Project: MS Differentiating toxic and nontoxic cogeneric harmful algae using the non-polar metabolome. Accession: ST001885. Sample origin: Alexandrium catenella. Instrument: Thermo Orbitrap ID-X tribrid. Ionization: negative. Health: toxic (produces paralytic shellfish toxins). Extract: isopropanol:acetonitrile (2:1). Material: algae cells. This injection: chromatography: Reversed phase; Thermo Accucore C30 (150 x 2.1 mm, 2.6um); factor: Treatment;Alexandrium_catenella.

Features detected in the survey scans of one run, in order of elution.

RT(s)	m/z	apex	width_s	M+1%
568	368.999	8.6e4	6	-
576	368.999	9.1e4	8	-
578	226.995	9.7e4	8	-
580	469.030	1.5e5	149	-
580	519.027	1.4e5	116	-
580	401.005	1.0e5	7	-
580	551.037	1.3e5	6	-
581	1765.951	1.3e5	247	-
581	537.018	1.1e5	150	-
582	647.051	9.9e4	88	-
584	1465.970	2.4e5	433	-
585	226.995	9.9e4	15	-
586	515.016	8.7e4	35	-
587	431.012	9.2e4	24	-
588	551.037	1.4e5	7	-
589	593.082	1.9e5	34	-
590	693.036	1.0e5	11	-
590	351.008	8.6e4	12	-
590	386.989	9.0e4	24	-
596	497.025	8.8e4	26	-
596	529.031	1.1e5	27	-
596	353.004	9.7e4	80	-
596	383.014	8.8e4	10	-
597	597.017	8.9e4	16	-
600	523.002	9.4e4	14	-
624	643.059	9.2e4	117	-
633	1566.966	1.1e5	32	-
635	316.948	4.8e5	50	6
647	500.853	1.1e5	98	-
648	306.919	1.7e5	100	-
649	611.095	9.8e4	70	-
650	570.837	1.0e5	9	-
653	1665.958	2.0e5	328	-
653	673.087	8.8e4	52	-
654	774.799	9.6e4	52	-
654	248.961	4.7e5	24	-
655	432.865	8.7e4	80	-
662	714.844	3.4e5	87	-
662	512.879	1.5e5	78	-
663	374.906	2.1e5	102	-
665	350.988	9.2e4	157	-
668	248.961	5.3e5	11	-
669	648.853	1.3e5	57	-
670	625.110	9.1e4	97	-
670	578.868	3.8e5	91	-
672	442.894	2.9e5	99	-
672	580.865	1.4e5	82	-
675	623.113	9.1e4	53	-
677	704.815	1.5e5	85	-
677	657.075	1.0e5	55	-
679	248.961	4.4e5	8	7
679	609.098	9.1e4	102	-
680	784.828	9.5e4	41	-
681	706.812	1.3e5	48	-
683	510.882	3.3e5	97	-
685	568.839	1.2e5	87	-
685	646.856	3.6e5	88	-
685	840.790	1.1e5	53	-
686	636.827	1.5e5	82	-
687	772.802	1.3e5	82	-
688	716.841	1.2e5	76	-
691	444.891	1.4e5	74	-
693	238.932	1.1e5	100	-
693	638.824	9.8e4	78	-
693	908.778	9.5e4	25	-
695	645.056	9.5e4	105	-
695	631.040	9.2e4	34	-
696	659.071	1.1e5	79	-
699	173.435	8.8e4	4	-
700	782.831	3.3e5	69	15
700	850.819	2.9e5	47	14
701	986.794	1.4e5	20	-
702	918.806	1.8e5	45	-
702	719.858	1.4e5	7	-
702	1054.782	1.0e5	14	-
702	452.998	9.2e4	12	-
703	487.020	1.5e5	8	-
703	469.030	1.3e5	9	-
703	437.023	1.2e5	8	-
703	844.595	1.2e5	3	-
703	519.027	1.1e5	9	-
703	419.032	1.1e5	9	-
703	345.104	1.0e5	8	-
703	241.011	1.0e5	9	-
703	440.998	9.8e4	5	-
703	533.043	8.8e4	8	-
703	451.039	8.7e4	8	-
703	308.998	1.3e5	11	-
703	821.840	1.3e5	4	-
703	250.995	1.1e5	65	-
703	218.989	1.1e5	176	-
703	889.827	9.0e4	7	-
704	996.823	4.9e5	7	19
704	826.854	2.4e5	6	-
704	341.004	1.7e5	12	-
704	259.002	1.5e5	12	-
704	521.915	1.4e5	10	52
704	622.891	1.2e5	6	-
704	855.833	1.2e5	6	-
704	351.008	1.1e5	4	-
